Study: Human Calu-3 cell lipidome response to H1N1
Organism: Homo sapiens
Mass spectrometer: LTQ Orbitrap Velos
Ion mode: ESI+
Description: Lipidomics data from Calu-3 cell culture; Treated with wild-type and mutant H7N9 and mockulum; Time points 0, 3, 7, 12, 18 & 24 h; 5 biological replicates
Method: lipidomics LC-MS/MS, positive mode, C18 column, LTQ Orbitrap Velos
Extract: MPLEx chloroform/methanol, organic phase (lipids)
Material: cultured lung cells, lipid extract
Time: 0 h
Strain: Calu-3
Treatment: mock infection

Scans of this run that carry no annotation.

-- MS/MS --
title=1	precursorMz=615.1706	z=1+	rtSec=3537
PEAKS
598.196: 117
582.173: 135
374.139: 46
373.056: 42
360.046: 588
359.014: 703
358.025: 999
357.040: 650
356.095: 252
355.159: 101
284.135: 34
283.011: 74
223.032: 50

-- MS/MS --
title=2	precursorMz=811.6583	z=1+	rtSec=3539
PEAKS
752.566: 999
751.585: 134
628.670: 58
488.937: 48
487.230: 59
184.075: 176

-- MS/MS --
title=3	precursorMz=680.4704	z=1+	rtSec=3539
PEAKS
647.460: 724
556.563: 999
534.287: 843
460.925: 438
273.060: 245
191.194: 270

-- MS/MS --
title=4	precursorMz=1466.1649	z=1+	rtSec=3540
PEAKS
1407.176: 49
929.686: 85
903.749: 78
760.714: 179
747.729: 111
746.595: 999
734.725: 156
721.648: 43
720.633: 923
719.635: 63
718.712: 40

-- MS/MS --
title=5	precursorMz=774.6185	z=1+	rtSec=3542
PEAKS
731.675: 237
651.684: 40
633.581: 50
186.057: 117
185.046: 269
184.012: 999

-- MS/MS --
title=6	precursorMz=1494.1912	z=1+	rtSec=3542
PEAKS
1434.195: 65
930.795: 98
929.732: 73
774.672: 32
773.651: 136
772.676: 88
762.703: 33
761.663: 160
760.667: 138
748.655: 180
747.656: 999
746.719: 872
721.631: 81
720.649: 95

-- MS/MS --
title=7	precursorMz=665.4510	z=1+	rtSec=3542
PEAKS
553.326: 115
552.322: 46
497.265: 999
496.262: 667
495.259: 113
441.203: 385
440.200: 448
439.198: 108
385.142: 70
384.139: 106
383.135: 49

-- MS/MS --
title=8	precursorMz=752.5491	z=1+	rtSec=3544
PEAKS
734.594: 128
392.306: 999
361.299: 249

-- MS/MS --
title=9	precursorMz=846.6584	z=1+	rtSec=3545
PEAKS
787.595: 999
786.645: 150
785.794: 33
705.803: 35
663.617: 65
605.653: 33
536.681: 37
491.451: 35
464.431: 33
184.038: 217

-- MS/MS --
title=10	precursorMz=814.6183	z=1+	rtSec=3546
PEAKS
755.730: 79
754.765: 118
692.724: 44
617.185: 54
611.876: 30
607.416: 51
573.609: 84
451.263: 39
306.999: 42
183.970: 999

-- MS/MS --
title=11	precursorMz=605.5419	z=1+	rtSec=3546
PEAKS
605.542: 999
267.265: 89
265.249: 263
247.239: 114
165.162: 61
163.146: 56
151.146: 61
149.130: 142
137.131: 111
135.115: 285
123.115: 255
121.100: 271
111.115: 202
109.100: 493
107.084: 80
97.100: 388
95.084: 702
93.069: 89

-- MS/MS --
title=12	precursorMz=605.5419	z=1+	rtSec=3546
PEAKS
549.605: 44
532.502: 108
531.614: 134
341.304: 42
321.261: 236
268.281: 69
267.215: 353
266.330: 278
265.211: 999
249.212: 57
248.268: 51
247.234: 193
165.129: 76
152.958: 47
151.134: 52
149.081: 76
137.143: 42
135.128: 72

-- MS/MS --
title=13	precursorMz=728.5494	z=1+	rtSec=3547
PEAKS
392.287: 177
390.272: 86
365.300: 263
364.257: 50
339.285: 552
337.269: 999
294.312: 66
292.296: 39
135.115: 37
123.115: 38
121.100: 41
109.100: 59
97.100: 40
95.084: 82

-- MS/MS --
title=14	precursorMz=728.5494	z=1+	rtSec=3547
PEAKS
711.667: 277
710.579: 244
679.370: 31
630.456: 64
464.380: 52
393.105: 88
392.352: 999
391.362: 131
390.372: 546
365.298: 116
364.253: 455
339.419: 85
337.246: 148
250.184: 30

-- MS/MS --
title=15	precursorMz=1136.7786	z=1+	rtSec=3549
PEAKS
1119.868: 404
1118.870: 999
1058.954: 181
1049.079: 153
994.663: 306
986.148: 407
955.915: 233
923.735: 187
854.827: 170
794.849: 230
777.786: 457
773.572: 240
688.384: 199
534.548: 215
532.103: 219
531.394: 185
510.139: 370
464.328: 205

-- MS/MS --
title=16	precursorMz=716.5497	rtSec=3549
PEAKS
378.271: 174
353.300: 37
339.284: 999
184.071: 160

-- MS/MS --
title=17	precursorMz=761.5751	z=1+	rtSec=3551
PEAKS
660.465: 35
638.563: 90
637.707: 353
636.653: 298
635.580: 99
615.550: 175
608.570: 118
607.661: 61
497.446: 141
463.221: 60
314.182: 204
185.108: 209
184.091: 999

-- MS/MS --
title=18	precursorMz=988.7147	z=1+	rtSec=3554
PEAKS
988.729: 999
970.063: 75
813.721: 37
699.528: 90
646.453: 29
610.514: 113
426.221: 192
409.464: 71
391.092: 29
380.143: 32
266.245: 59

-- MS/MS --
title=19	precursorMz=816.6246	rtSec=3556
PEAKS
757.530: 275
631.666: 111
186.032: 96
185.011: 263
183.979: 999

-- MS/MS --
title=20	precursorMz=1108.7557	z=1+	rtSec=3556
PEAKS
1090.167: 377
1044.668: 371
946.927: 126
704.730: 614
629.456: 339
582.365: 999

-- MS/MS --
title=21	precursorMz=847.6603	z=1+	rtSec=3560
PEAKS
831.869: 34
830.960: 56
812.842: 36
789.722: 152
665.732: 85
184.040: 999

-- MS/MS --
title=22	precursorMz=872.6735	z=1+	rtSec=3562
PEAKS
869.955: 999
863.776: 293
845.632: 593
812.992: 537
687.533: 792
647.675: 312
546.204: 383
530.346: 787
519.385: 469
501.340: 429
493.420: 542
491.535: 303
490.490: 288
484.697: 337
464.336: 365

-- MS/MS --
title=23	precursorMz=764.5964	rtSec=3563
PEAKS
262.249: 104
186.075: 101
185.074: 238
184.071: 999

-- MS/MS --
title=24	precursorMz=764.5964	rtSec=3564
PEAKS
721.727: 49
666.551: 87
603.340: 83
602.643: 576
592.351: 39
586.667: 99
584.577: 999
499.149: 117
443.357: 31
345.243: 56
340.409: 35
280.279: 76
264.275: 81
262.159: 467
186.059: 69
185.067: 91
184.028: 432

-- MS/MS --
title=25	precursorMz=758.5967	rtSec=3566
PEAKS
740.489: 37
635.766: 100
589.524: 47
504.385: 106
494.515: 31
184.812: 35
184.027: 999

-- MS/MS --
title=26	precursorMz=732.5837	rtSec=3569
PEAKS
714.978: 74
713.644: 35
671.544: 60
634.503: 51
609.562: 400
563.633: 70
464.318: 66
292.350: 104
266.233: 64
184.017: 999

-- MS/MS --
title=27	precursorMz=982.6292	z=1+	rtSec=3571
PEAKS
964.900: 668
964.071: 999
941.061: 340
920.888: 252
895.711: 304
857.024: 198
820.779: 181
817.765: 233
717.930: 287
700.783: 295
656.906: 220
623.468: 169
614.483: 190
594.527: 341
537.701: 328
386.042: 296
370.334: 252
356.248: 362

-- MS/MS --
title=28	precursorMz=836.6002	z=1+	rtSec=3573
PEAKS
836.601: 78
777.529: 202
653.538: 801
631.557: 433
467.246: 48
293.279: 31
184.071: 255
146.980: 999

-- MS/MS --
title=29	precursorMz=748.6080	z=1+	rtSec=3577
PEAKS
607.630: 999
606.693: 150
605.666: 80
186.053: 47
185.025: 145
184.031: 543

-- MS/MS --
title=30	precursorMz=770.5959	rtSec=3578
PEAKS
727.820: 58
712.903: 40
711.642: 265
710.621: 147
629.536: 46
592.736: 40
508.607: 40
503.349: 35
502.489: 126
490.277: 32
465.521: 42
184.039: 999

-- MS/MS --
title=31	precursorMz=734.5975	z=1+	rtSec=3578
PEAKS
684.946: 55
610.884: 31
589.763: 70
538.320: 32
185.022: 50
184.032: 999

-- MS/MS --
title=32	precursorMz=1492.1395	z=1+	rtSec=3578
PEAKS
929.821: 55
786.590: 31
772.649: 176
760.674: 116
747.695: 88
746.672: 999
745.786: 85
744.707: 31
734.753: 38
720.643: 145
605.587: 422

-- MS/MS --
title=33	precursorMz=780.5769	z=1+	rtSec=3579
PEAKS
780.569: 86
721.504: 700
639.564: 66
597.520: 119
575.535: 181
391.315: 211
389.291: 144
388.288: 217
387.285: 121
295.315: 50
294.312: 47
293.280: 183
184.070: 316
146.980: 999
135.115: 63
121.099: 83
109.100: 59
95.084: 86

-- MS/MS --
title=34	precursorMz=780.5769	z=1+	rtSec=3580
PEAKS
762.307: 401
724.623: 234
721.719: 999
496.365: 49

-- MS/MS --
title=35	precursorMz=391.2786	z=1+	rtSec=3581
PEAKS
373.371: 90
317.156: 32
299.271: 167
294.307: 999
292.317: 80
289.293: 129
275.300: 110
271.212: 83
231.270: 126
173.131: 166
151.174: 32
139.956: 44
131.096: 105
121.136: 45
111.125: 59
109.025: 58
105.087: 44

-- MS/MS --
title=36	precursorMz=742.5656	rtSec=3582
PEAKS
683.488: 240
559.497: 73
537.516: 211
404.287: 152
390.271: 116
367.315: 64
353.300: 795
339.285: 999
306.311: 79
292.296: 70
184.071: 793
149.130: 48
146.980: 281
135.115: 75
121.100: 83
109.100: 78
97.100: 69
95.084: 106

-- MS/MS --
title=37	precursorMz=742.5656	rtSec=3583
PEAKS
738.373: 118
726.013: 87
684.811: 113
683.641: 999
537.780: 38
518.536: 164
502.420: 63
476.184: 85
460.425: 125
447.349: 61
184.034: 166

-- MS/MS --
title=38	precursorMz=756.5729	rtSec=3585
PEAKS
756.577: 239
697.504: 999
615.565: 32
573.523: 101
551.533: 382
393.320: 76
392.318: 118
391.316: 51
365.290: 173
364.288: 299
363.284: 174
184.070: 763
146.980: 383

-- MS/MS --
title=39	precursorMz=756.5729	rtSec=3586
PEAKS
752.264: 73
740.080: 120
714.635: 54
697.570: 999
659.473: 230
658.612: 123
633.647: 520
615.680: 31
614.632: 136
587.756: 54
573.651: 32
533.422: 86
489.458: 122
488.226: 86
392.163: 32
365.267: 88
269.264: 52

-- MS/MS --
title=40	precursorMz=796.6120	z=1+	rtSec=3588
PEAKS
737.584: 145
655.679: 168
184.037: 999

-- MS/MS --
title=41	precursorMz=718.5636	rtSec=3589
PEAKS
480.425: 46
478.495: 48
184.027: 999

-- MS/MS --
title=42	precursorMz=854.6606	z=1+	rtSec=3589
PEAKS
837.820: 46
823.512: 54
796.314: 51
795.645: 999
794.653: 67
764.721: 80
682.835: 55
671.549: 211
570.278: 165
542.158: 53
531.236: 64
516.409: 83
515.368: 60
490.352: 179
488.348: 79
487.284: 126
368.803: 47
184.846: 53

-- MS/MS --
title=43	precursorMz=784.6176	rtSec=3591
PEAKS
769.616: 91
725.746: 999
664.808: 66
574.699: 44
459.408: 208
346.007: 37

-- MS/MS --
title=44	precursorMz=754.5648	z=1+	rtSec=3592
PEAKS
392.287: 185
391.315: 525
365.301: 33
364.256: 90
363.285: 999
294.312: 86
266.280: 43
135.115: 42
121.100: 57
109.100: 59
107.084: 42
95.084: 100
93.069: 47

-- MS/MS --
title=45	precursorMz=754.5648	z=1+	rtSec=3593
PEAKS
737.803: 323
736.770: 81
696.585: 142
695.585: 141
631.583: 125
629.521: 57
627.492: 126
613.624: 328
551.651: 194
516.409: 160
421.448: 293
393.353: 229
392.393: 999
385.306: 92
365.279: 184
364.336: 176
363.416: 69
270.332: 123

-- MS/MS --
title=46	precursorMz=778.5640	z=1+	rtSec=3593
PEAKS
392.287: 264
387.284: 999
294.311: 168
184.071: 42
147.115: 31
145.099: 38
133.099: 49
131.083: 48
121.099: 51
119.084: 67
107.084: 41
105.068: 62
95.084: 50
93.069: 60
91.053: 61

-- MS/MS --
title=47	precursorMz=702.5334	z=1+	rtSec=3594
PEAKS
684.609: 147
392.295: 35
364.293: 999
339.309: 260

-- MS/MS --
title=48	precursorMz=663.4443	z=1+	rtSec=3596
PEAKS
607.382: 188
551.320: 701
495.259: 999
439.197: 128

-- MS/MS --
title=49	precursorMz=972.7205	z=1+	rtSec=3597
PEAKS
954.685: 999
849.592: 35
810.654: 409
809.607: 88
792.645: 75
787.696: 38
712.852: 36
648.693: 521
647.726: 245
646.777: 113
632.561: 39
631.658: 91
630.622: 860
629.711: 355
628.667: 201
618.838: 37
386.296: 34
282.942: 36

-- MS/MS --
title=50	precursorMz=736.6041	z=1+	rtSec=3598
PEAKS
294.312: 221
266.280: 111
186.075: 74
185.074: 224
184.071: 999
146.980: 37
124.998: 47

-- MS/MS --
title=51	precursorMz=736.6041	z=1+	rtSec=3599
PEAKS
736.604: 846
731.349: 98
726.683: 139
719.696: 33
638.370: 82
624.188: 58
613.337: 98
612.595: 999
611.682: 696
590.659: 966
589.583: 217
536.295: 46
370.087: 56
294.289: 185
266.286: 82
186.030: 35
185.020: 46
184.057: 586

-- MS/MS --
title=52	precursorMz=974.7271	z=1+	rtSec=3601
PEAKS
956.776: 999
632.620: 126
631.663: 104
630.691: 69

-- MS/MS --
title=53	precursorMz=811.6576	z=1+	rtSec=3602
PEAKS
753.558: 999
752.587: 332
725.607: 38
689.549: 62
629.687: 181
619.887: 30
485.370: 31
264.180: 46
184.011: 127

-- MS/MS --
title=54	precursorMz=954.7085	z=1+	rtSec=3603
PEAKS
614.615: 43
282.275: 162
265.269: 117
264.265: 999
252.266: 172

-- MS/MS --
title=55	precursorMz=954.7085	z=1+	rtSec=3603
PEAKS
792.675: 102
630.610: 924
614.674: 173
613.372: 32
612.637: 999
600.657: 65
264.238: 453

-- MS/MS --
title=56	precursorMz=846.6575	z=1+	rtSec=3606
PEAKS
829.532: 140
803.784: 311
788.484: 158
787.550: 999
747.744: 157
724.317: 39
723.676: 106
705.828: 166
704.664: 112
686.844: 70
663.537: 77
611.111: 39
605.744: 78
564.321: 62
561.419: 85
490.309: 55
488.404: 41
184.025: 469

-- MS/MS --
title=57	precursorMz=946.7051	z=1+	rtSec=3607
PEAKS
928.919: 848
927.971: 383
909.572: 318
892.760: 562
890.775: 657
886.781: 694
865.276: 997
706.695: 494
639.895: 555
622.558: 591
506.217: 778
496.691: 197
494.457: 193
492.466: 999
384.296: 419
364.096: 563
345.268: 245
336.103: 379

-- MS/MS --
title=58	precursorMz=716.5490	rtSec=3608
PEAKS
392.287: 55
378.271: 174
353.300: 161
339.285: 999
325.269: 334
184.071: 302

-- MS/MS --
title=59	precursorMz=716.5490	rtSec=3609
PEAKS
699.469: 999
698.673: 413
697.269: 259
679.713: 405
659.556: 594
655.421: 529
571.558: 302
529.617: 270
433.475: 406
431.463: 444
387.454: 390
378.412: 263
347.258: 219
293.072: 287
270.185: 236
265.151: 217
184.114: 217
163.121: 326

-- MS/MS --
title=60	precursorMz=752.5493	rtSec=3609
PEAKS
733.542: 91
713.989: 48
708.573: 329
693.532: 36
677.827: 30
632.036: 36
628.637: 753
627.669: 999
608.465: 75
606.331: 54
467.151: 39

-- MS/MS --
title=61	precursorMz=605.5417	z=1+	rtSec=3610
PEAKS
605.541: 973
282.275: 145
267.265: 111
265.265: 360
264.265: 677
252.265: 91
247.239: 146
149.130: 200
137.131: 145
135.115: 422
123.115: 329
121.100: 442
111.115: 265
109.100: 709
107.084: 138
97.100: 532
95.084: 999
93.069: 141

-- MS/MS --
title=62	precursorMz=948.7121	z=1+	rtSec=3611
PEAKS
948.709: 170
931.844: 32
930.895: 999
697.542: 31
694.550: 34
624.577: 50
622.392: 37
606.802: 123
605.849: 146

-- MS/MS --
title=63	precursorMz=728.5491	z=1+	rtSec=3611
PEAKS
392.287: 84
390.271: 168
365.300: 152
364.256: 32
339.284: 999
337.269: 433
294.311: 54
292.295: 82
265.249: 31
135.115: 50
123.115: 34
121.099: 56
109.100: 63
97.100: 46
95.084: 85

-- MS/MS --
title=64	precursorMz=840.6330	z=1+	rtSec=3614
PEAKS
804.629: 63
784.615: 40
781.693: 58
657.731: 40
586.527: 59
546.525: 31
533.287: 31
183.927: 999

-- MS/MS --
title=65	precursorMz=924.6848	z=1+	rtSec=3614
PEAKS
906.802: 962
906.071: 174
889.531: 254
880.861: 181
865.539: 304
864.804: 999
836.759: 344
793.377: 174
741.558: 384
706.696: 161
665.842: 291
541.387: 331
519.405: 228
504.369: 175
342.811: 285
310.156: 350
306.059: 406
196.137: 164

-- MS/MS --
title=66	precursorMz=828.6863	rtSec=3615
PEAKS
810.978: 84
801.595: 92
800.548: 105
785.815: 134
780.736: 137
773.676: 122
769.597: 999
741.509: 100
725.385: 96
625.599: 107
576.386: 219
545.966: 129
514.326: 97
503.118: 88
491.407: 227
488.255: 374
464.430: 88
183.951: 93

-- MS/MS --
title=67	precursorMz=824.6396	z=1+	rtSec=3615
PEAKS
765.682: 255
683.664: 335
681.673: 59
641.489: 65
639.715: 45
186.043: 76
185.093: 147
183.997: 999

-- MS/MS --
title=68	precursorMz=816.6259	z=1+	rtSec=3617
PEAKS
757.563: 152
186.082: 89
184.952: 278
183.962: 999

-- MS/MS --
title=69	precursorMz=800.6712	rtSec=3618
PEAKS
797.853: 32
782.855: 126
757.622: 434
742.647: 41
741.417: 70
659.727: 140
615.788: 30
593.775: 31
414.478: 53
283.156: 38
186.199: 56
185.095: 172
184.071: 999

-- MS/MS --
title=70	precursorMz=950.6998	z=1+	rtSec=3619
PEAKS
933.872: 59
933.010: 311
931.670: 76
906.921: 60
892.489: 63
891.680: 104
890.538: 104
832.781: 52
827.556: 999
810.552: 65
768.688: 332
668.288: 53
641.527: 82
612.513: 96
578.127: 51
564.453: 51
388.926: 84
338.154: 86

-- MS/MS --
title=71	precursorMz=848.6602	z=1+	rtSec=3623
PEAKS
839.980: 74
831.314: 64
830.567: 103
829.699: 66
790.589: 64
789.740: 308
761.987: 128
750.652: 97
707.922: 185
669.726: 75
665.726: 195
641.797: 156
596.833: 48
505.307: 43
465.539: 36
395.331: 34
385.982: 52
184.008: 999

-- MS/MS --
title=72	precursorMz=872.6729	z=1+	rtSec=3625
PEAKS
855.387: 440
853.874: 205
829.355: 240
813.701: 999
812.756: 292
774.734: 155
731.755: 556
689.668: 277
688.567: 141
687.756: 409
607.719: 129
563.739: 137
492.572: 343
491.451: 198
490.552: 647
464.468: 959
310.062: 205
184.080: 429

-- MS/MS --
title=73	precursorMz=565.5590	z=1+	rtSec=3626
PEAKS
327.332: 332
310.306: 999
309.322: 234
299.302: 350
282.275: 962
281.291: 235

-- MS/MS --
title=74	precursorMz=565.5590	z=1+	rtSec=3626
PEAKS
547.677: 341
475.091: 32
404.347: 35
328.352: 61
327.327: 511
310.273: 235
309.326: 999
300.236: 45
299.262: 326
282.289: 191
281.216: 999
279.116: 30
